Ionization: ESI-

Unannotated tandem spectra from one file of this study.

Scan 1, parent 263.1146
m/e	Rel. Int. (%)
59.0120	100
137.0784	60
61.9855	40
86.0575	20
98.9470	20
122.0647	20
132.0497	20
147.0604	20
177.0365	20

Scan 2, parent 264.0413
m/e	Rel. Int. (%)
178.0483	100
164.0687	35
45.9896	23
59.0089	23
61.9834	23
91.0518	23
147.0403	23
179.0551	23
188.0317	23
112.0369	12
135.0299	12
164.0795	12
193.0690	12
206.0732	12

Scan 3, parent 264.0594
m/e	Rel. Int. (%)
61.9845	100
178.0444	22
59.0099	14
179.0493	7

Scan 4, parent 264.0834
m/e	Rel. Int. (%)
61.9856	100

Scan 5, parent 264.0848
m/e	Rel. Int. (%)
164.0543	100
178.0502	100
59.0100	75
61.9856	75
66.0077	75
207.0653	75
179.0532	50
190.0262	50
193.0709	50
124.0384	25
143.0997	25
157.1190	25

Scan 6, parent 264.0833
m/e	Rel. Int. (%)
61.9856	100

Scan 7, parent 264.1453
m/e	Rel. Int. (%)
60.0436	100
59.0109	96
61.0249	57
178.0499	53
43.0163	37
61.9877	29
58.0267	18
179.0679	15
192.0620	15
179.0510	13
104.0665	10
193.0725	8
41.9973	5
64.9483	4
80.9630	4
149.0561	4
182.9202	4
202.0206	4
203.0269	4

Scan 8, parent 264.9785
m/e	Rel. Int. (%)
96.9670	100
78.9558	75
59.0110	22
174.9465	4

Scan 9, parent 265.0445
m/e	Rel. Int. (%)
59.0110	100
205.1616	8
96.9560	7
85.0299	4
61.9845	3
85.0234	3

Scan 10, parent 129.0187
m/e	Rel. Int. (%)
57.0275	100
85.0207	100

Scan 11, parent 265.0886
m/e	Rel. Int. (%)
59.0110	100
96.9561	46
41.9956	10
205.1578	8
147.0420	3
85.0287	3

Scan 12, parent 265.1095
m/e	Rel. Int. (%)
59.0121	100
96.9561	9
146.0654	7
205.1558	7
128.0517	4
145.0599	4
147.0675	4

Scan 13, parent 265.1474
m/e	Rel. Int. (%)
96.9572	100
265.1482	20

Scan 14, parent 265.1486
m/e	Rel. Int. (%)
96.9573	100
265.1484	19

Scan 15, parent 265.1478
m/e	Rel. Int. (%)
96.9574	100
265.1487	18

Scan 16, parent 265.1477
m/e	Rel. Int. (%)
59.0108	100
96.9557	84
265.1481	24
41.9954	23
205.1571	15
85.0245	3
169.1184	3

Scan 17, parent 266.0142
m/e	Rel. Int. (%)
181.0354	100
59.0099	53
41.9947	10
123.0045	10
138.0298	10
60.0154	7
61.9878	7
96.9547	7
100.0346	7
110.0322	7
97.0003	5
101.0178	5

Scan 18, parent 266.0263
m/e	Rel. Int. (%)
59.0110	100
60.0176	16
73.0252	8
74.0213	8
96.9533	8
104.0308	8
117.0138	8
138.9924	8
206.1556	8

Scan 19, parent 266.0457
m/e	Rel. Int. (%)
59.0109	100
100.0358	18
61.9855	9
58.0257	4
60.0121	4
89.0174	4
101.0176	4
105.0146	4
119.0301	4

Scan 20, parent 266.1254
m/e	Rel. Int. (%)
59.0110	100
96.9575	53
60.0144	27
61.9845	12
85.0274	7
96.0162	6
206.1597	6
41.9947	5
108.0427	3
147.0352	3
147.0454	3
205.1557	3

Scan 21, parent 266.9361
m/e	Rel. Int. (%)
59.0120	100
178.8783	83
72.0049	66
114.9843	60
78.9557	42
70.9917	34
134.0240	26
88.0183	17
132.0094	17
148.9619	17
79.9525	9
96.9628	9
133.0091	9
162.8808	9
207.1557	9

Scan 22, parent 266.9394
m/e	Rel. Int. (%)
59.0120	100
178.8783	83
72.0049	66
114.9843	60
78.9557	42
70.9917	34
134.0240	26
88.0183	17
132.0094	17
148.9619	17
79.9525	9
96.9628	9
133.0091	9
162.8808	9
207.1557	9

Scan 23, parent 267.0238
m/e	Rel. Int. (%)
138.0544	100
59.0110	77
101.0558	51
182.0428	26
108.0441	21
171.1336	21
171.1043	16
61.9855	11
68.9952	11
87.0417	11
98.9513	11
101.0206	11
160.0410	11
208.9691	11
225.0060	11
57.0297	5
79.9525	5
96.9574	5
113.0563	5
120.0380	5
205.1575	5

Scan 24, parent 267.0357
m/e	Rel. Int. (%)
115.0008	100
133.0122	96
71.0106	23
72.9891	7
89.0227	5

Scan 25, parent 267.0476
m/e	Rel. Int. (%)
72.0084	100
114.9813	55
59.0109	35
88.0209	28
70.9917	22
78.9570	11
132.0078	11
134.0191	11
85.0220	6
178.8782	6

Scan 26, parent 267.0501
m/e	Rel. Int. (%)
135.0282	100
160.0359	23
108.0179	4
59.0121	3
92.0236	3

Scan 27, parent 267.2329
m/e	Rel. Int. (%)
59.0109	100
171.1370	19
108.0410	14
61.0139	9
61.9854	9
85.0233	9
138.0525	9
160.0372	9
171.0966	9
135.0213	5
182.0368	5

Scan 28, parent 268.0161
m/e	Rel. Int. (%)
61.9844	100
110.9714	95
59.0088	8
79.9574	8
108.0439	4
138.0526	4
139.0517	4
172.1370	4
183.0472	4

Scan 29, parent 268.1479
m/e	Rel. Int. (%)
96.9559	100
265.1530	50
98.9526	48
61.9855	18
59.0109	13
79.9562	9
126.8983	9
172.1371	9
188.1120	4

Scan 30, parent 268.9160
m/e	Rel. Int. (%)
178.8821	100
78.9558	64
162.8863	28
96.9560	26
98.9513	14
179.8874	14
96.9670	9
148.9021	9
164.8979	9
178.9084	9
61.9833	5
94.9727	5
98.9736	5
164.9088	5
180.8918	5

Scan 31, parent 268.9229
m/e	Rel. Int. (%)
178.8803	100
78.9583	49
162.8863	45
96.9684	35
96.9560	28
59.0121	22
164.9016	14
178.9178	14
179.8931	14
180.8937	14
61.9844	7
62.9625	7
98.9500	7
162.9025	7
166.9093	7
178.9009	7
209.1578	7

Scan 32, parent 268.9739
m/e	Rel. Int. (%)
78.9544	100
96.9669	40
148.9600	22
180.9707	22
61.9865	11
180.8896	11
59.0109	5
90.0143	5
178.8762	5
198.9808	5

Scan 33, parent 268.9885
m/e	Rel. Int. (%)
78.9544	100
96.9669	40
148.9600	22
180.9707	22
61.9865	11
180.8896	11
59.0109	5
90.0143	5
178.8762	5
198.9808	5

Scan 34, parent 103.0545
m/e	Rel. Int. (%)
45.9914	100
57.0308	32
59.0131	32
55.0146	16

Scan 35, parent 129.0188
m/e	Rel. Int. (%)
67.0158	100

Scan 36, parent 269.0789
m/e	Rel. Int. (%)
59.0100	100
135.0349	100
136.0296	100
137.0312	100
59.0143	51
160.0307	51

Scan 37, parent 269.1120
m/e	Rel. Int. (%)
61.9877	100
59.0121	97
130.0822	47
187.1014	47
143.1129	32
181.0352	32
100.0345	16
134.0387	16
146.9159	16
162.0422	16
164.9214	16
166.9002	16
209.1456	16

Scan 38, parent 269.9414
m/e	Rel. Int. (%)
61.9856	100
126.9000	5
41.9956	4
59.0132	4

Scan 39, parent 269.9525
m/e	Rel. Int. (%)
78.9557	100

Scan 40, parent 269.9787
m/e	Rel. Int. (%)
61.9847	100
78.9150	67
80.9444	67
89.0206	33
114.0150	33
122.0575	33
160.0328	33
180.0274	33
